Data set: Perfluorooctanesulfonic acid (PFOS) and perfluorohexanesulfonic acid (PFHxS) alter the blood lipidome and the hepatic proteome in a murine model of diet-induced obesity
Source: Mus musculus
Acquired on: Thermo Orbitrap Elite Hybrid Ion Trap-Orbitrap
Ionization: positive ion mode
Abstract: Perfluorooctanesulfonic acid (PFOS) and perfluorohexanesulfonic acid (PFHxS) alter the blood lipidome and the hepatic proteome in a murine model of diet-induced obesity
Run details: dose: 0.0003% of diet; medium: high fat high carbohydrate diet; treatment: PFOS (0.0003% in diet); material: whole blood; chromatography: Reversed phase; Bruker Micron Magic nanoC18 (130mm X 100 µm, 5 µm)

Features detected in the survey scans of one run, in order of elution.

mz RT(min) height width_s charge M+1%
375.199 22.15 2.8e3 18 - -
386.015 22.15 2.7e3 18 - -
357.073 22.15 2.2e3 55 - -
485.043 22.15 2.0e3 23 - -
419.226 22.15 1.7e3 21 - -
371.315 22.15 1.6e3 125 - -
469.329 22.15 1.6e3 75 - -
353.040 22.15 1.5e3 15 - -
392.288 22.15 1.3e3 86 - -
359.240 22.15 8.8e2 75 - -
481.262 22.23 1.1e4 17 1 27
525.288 22.23 8.3e3 17 - -
459.280 22.23 5.3e3 17 - -
629.314 22.23 4.2e3 15 - -
415.254 22.23 3.3e3 17 - -
438.239 22.23 2.1e3 20 - -
697.440 22.23 1.6e3 40 - -
652.145 22.23 1.6e3 158 - -
350.987 22.23 1.3e3 58 - -
508.202 22.23 1.2e3 19 - -
476.307 22.23 1.0e3 23 - -
677.397 22.28 2.2e3 58 1 43
687.200 22.28 1.7e3 195 - -
432.090 22.28 1.5e3 44 - -
507.278 22.28 1.5e3 22 - -
430.265 22.36 2.0e3 25 - -
649.365 22.36 1.6e3 60 - -
688.888 22.36 9.7e2 48 - -
421.752 22.39 5.0e3 28 2 50
432.212 22.39 3.0e3 28 2 36
413.238 22.42 9.8e3 28 2 32
847.450 22.42 6.7e3 28 - -
842.495 22.42 5.7e3 23 1 38
432.742 22.42 4.0e3 25 2 35
433.158 22.42 3.6e3 20 - -
715.372 22.42 2.8e3 104 - -
653.124 22.42 1.4e3 55 - -
424.229 22.47 7.1e3 28 2 44
381.022 22.47 2.2e3 26 - -
671.346 22.47 1.6e3 92 - -
516.747 22.47 1.5e3 18 - -
435.220 22.54 1.5e4 32 2 33
382.690 22.54 7.8e3 18 - -
530.215 22.54 2.8e3 23 2 47
627.320 22.54 2.0e3 18 - -
605.338 22.54 1.0e3 35 - -
357.167 22.62 2.7e4 18 2 26
357.698 22.62 2.6e4 18 2 34
477.231 22.62 2.1e4 18 1 18
455.249 22.62 1.4e4 18 1 16
560.328 22.62 1.3e4 18 1 27
355.220 22.62 1.0e4 18 - -
391.194 22.62 9.2e3 18 - -
713.336 22.62 9.2e3 18 1 29
516.302 22.62 5.6e3 18 - -
350.187 22.62 4.2e3 27 - -
433.204 22.62 3.6e3 18 - -
495.196 22.62 3.1e3 13 - -
375.199 22.62 2.9e3 18 - -
833.336 22.62 2.7e3 14 - -
411.223 22.62 2.6e3 18 - -
503.246 22.62 2.2e3 18 - -
459.220 22.62 1.8e3 129 - -
473.215 22.62 1.7e3 18 - -
463.252 22.62 1.3e3 43 - -
655.340 22.69 3.4e3 23 - -
460.283 22.77 1.3e3 36 - -
457.233 22.84 2.5e4 22 2 33
435.251 22.84 2.5e4 27 2 42
446.242 22.84 1.8e4 27 2 40
443.765 22.84 1.3e4 22 2 45
454.756 22.84 1.2e4 22 2 36
886.521 22.84 6.5e3 27 1 36
452.278 22.84 5.7e3 22 2 41
454.225 22.84 5.1e3 22 2 38
538.760 22.92 2.9e3 31 - -
455.171 22.92 2.6e3 18 - -
536.282 22.92 2.6e3 45 - -
552.229 22.92 2.5e3 85 - -
521.257 23.14 3.0e4 18 1 21
379.180 23.14 2.6e4 18 2 35
377.233 23.14 2.5e4 18 2 29
499.275 23.14 2.2e4 18 1 24
604.354 23.14 1.7e4 22 - -
560.328 23.14 1.2e4 22 - -
372.100 23.14 7.9e3 18 - -
391.194 23.14 7.0e3 22 - -
455.249 23.14 6.7e3 18 - -
516.302 23.14 4.7e3 27 - -
757.362 23.14 4.1e3 18 - -
415.194 23.14 1.1e3 51 - -
476.769 23.21 3.1e4 22 2 41
474.291 23.21 1.5e4 22 2 47
569.314 23.21 1.4e4 18 1 26
525.288 23.21 1.3e4 22 1 20
476.238 23.21 1.1e4 22 2 54
362.191 23.21 9.4e3 22 - -
930.547 23.21 8.0e3 22 1 38
547.332 23.21 7.5e3 18 - -
935.503 23.21 7.1e3 22 - -
